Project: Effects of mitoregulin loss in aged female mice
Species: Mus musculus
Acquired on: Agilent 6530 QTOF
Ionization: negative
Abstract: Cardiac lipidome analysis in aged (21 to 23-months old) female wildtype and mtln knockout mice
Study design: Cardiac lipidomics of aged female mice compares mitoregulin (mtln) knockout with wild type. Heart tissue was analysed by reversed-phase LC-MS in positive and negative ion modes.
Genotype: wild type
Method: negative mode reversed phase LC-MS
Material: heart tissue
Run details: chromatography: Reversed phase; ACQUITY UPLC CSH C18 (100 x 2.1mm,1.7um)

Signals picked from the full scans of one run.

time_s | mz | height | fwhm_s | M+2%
500 | 894.6 | 5.3e2 | 8 | -
503 | 491.4 | 3.5e2 | 9 | -
504 | 316.7 | 3.1e2 | 3 | -
505 | 1568.1 | 2.8e2 | 4 | -
506 | 1570.1 | 2.9e2 | 3 | -
507 | 1586.1 | 4.5e2 | 4 | -
509 | 932.6 | 3.2e2 | 3 | -
512 | 1502.1 | 2.7e2 | 3 | -
512 | 736.6 | 4.6e2 | 4 | -
512 | 1528.1 | 3.9e2 | 4 | -
513 | 1535.2 | 4.7e2 | 4 | -
514 | 1562.2 | 4.6e2 | 4 | -
514 | 885.6 | 3.0e2 | 5 | -
514 | 875.6 | 3.5e2 | 4 | -
515 | 1565.2 | 4.3e2 | 6 | -
516 | 749.5 | 2.7e2 | 11 | -
517 | 1591.2 | 5.0e2 | 6 | -
517 | 1594.2 | 3.2e2 | 4 | -
519 | 786.5 | 3.1e2 | 17 | -
521 | 1514.2 | 3.3e2 | 3 | -
521 | 1617.2 | 2.8e2 | 4 | -
522 | 822.6 | 3.1e2 | 6 | -
524 | 769.6 | 3.3e2 | 6 | -
526 | 749.5 | 2.3e2 | 5 | -
529 | 691.6 | 4.6e2 | 5 | -
529 | 720.5 | 3.3e2 | 4 | -
529 | 183.0 | 2.9e2 | 8 | -
530 | 861.6 | 3.0e2 | 5 | -
530 | 377.3 | 2.5e2 | 8 | -
533 | 884.6 | 5.3e2 | 18 | -
534 | 812.6 | 4.0e2 | 6 | -
537 | 765.6 | 2.6e2 | 5 | -
538 | 703.5 | 4.9e2 | 5 | -
538 | 629.5 | 2.8e2 | 6 | -
539 | 857.7 | 4.9e2 | 8 | -
539 | 821.6 | 3.5e2 | 7 | -
539 | 662.6 | 3.5e2 | 4 | -
540 | 849.7 | 5.2e2 | 7 | -
540 | 885.6 | 4.1e2 | 15 | -
540 | 444.2 | 3.1e2 | 16 | -
541 | 876.6 | 3.7e2 | 118 | -
543 | 836.6 | 2.4e2 | 7 | -
544 | 816.6 | 3.0e2 | 5 | -
544 | 639.6 | 2.8e2 | 9 | -
547 | 703.5 | 5.0e2 | 4 | -
548 | 1606.2 | 4.9e2 | 4 | -
548 | 723.5 | 3.3e2 | 5 | -
549 | 1367.1 | 5.0e2 | 6 | -
549 | 663.5 | 3.5e2 | 4 | -
556 | 894.7 | 3.0e2 | 6 | -
556 | 868.6 | 4.4e2 | 7 | -
556 | 853.6 | 3.6e2 | 90 | -
556 | 183.0 | 3.0e2 | 6 | -
557 | 641.5 | 5.2e2 | 6 | -
557 | 491.4 | 4.8e2 | 40 | -
557 | 316.7 | 2.4e2 | 6 | -
558 | 614.5 | 4.7e2 | 4 | -
559 | 872.7 | 3.7e2 | 6 | -
561 | 846.7 | 4.7e2 | 6 | -
562 | 847.7 | 4.1e2 | 6 | -
563 | 676.6 | 5.2e2 | 6 | -
563 | 733.5 | 3.2e2 | 6 | -
564 | 667.6 | 3.5e2 | 4 | -
564 | 704.6 | 2.9e2 | 3 | -
564 | 749.5 | 2.6e2 | 8 | -
565 | 845.6 | 3.2e2 | 5 | -
565 | 777.6 | 2.9e2 | 4 | -
565 | 640.5 | 2.7e2 | 4 | -
566 | 821.6 | 3.4e2 | 5 | -
566 | 848.6 | 3.3e2 | 8 | -
566 | 786.5 | 3.0e2 | 8 | -
568 | 913.6 | 3.2e2 | 6 | -
568 | 883.7 | 2.8e2 | 4 | -
571 | 886.7 | 3.6e2 | 6 | -
573 | 807.6 | 5.3e2 | 11 | -
574 | 846.6 | 3.4e2 | 5 | -
575 | 623.6 | 4.6e2 | 4 | -
576 | 689.5 | 4.7e2 | 4 | -
576 | 692.5 | 3.9e2 | 18 | -
577 | 853.6 | 2.9e2 | 16 | -
580 | 719.7 | 4.8e2 | 4 | -
583 | 886.7 | 4.4e2 | 8 | -
584 | 936.6 | 3.1e2 | 5 | -
585 | 818.6 | 4.9e2 | 5 | -
585 | 622.6 | 4.6e2 | 6 | -
588 | 822.6 | 3.9e2 | 4 | -
591 | 877.7 | 4.4e2 | 7 | -
593 | 587.3 | 2.5e2 | 7 | -
593 | 907.7 | 3.5e2 | 7 | -
594 | 862.4 | 4.5e2 | 6 | -
596 | 491.4 | 4.9e2 | 55 | -
599 | 807.6 | 3.1e2 | 4 | -
602 | 183.0 | 3.1e2 | 30 | -
602 | 858.7 | 2.5e2 | 4 | -
603 | 853.6 | 3.0e2 | 22 | -
607 | 757.6 | 3.5e2 | 11 | -
608 | 316.7 | 3.0e2 | 15 | -
609 | 692.5 | 2.1e2 | 4 | -
610 | 874.7 | 4.4e2 | 5 | -
610 | 641.6 | 3.6e2 | 5 | -
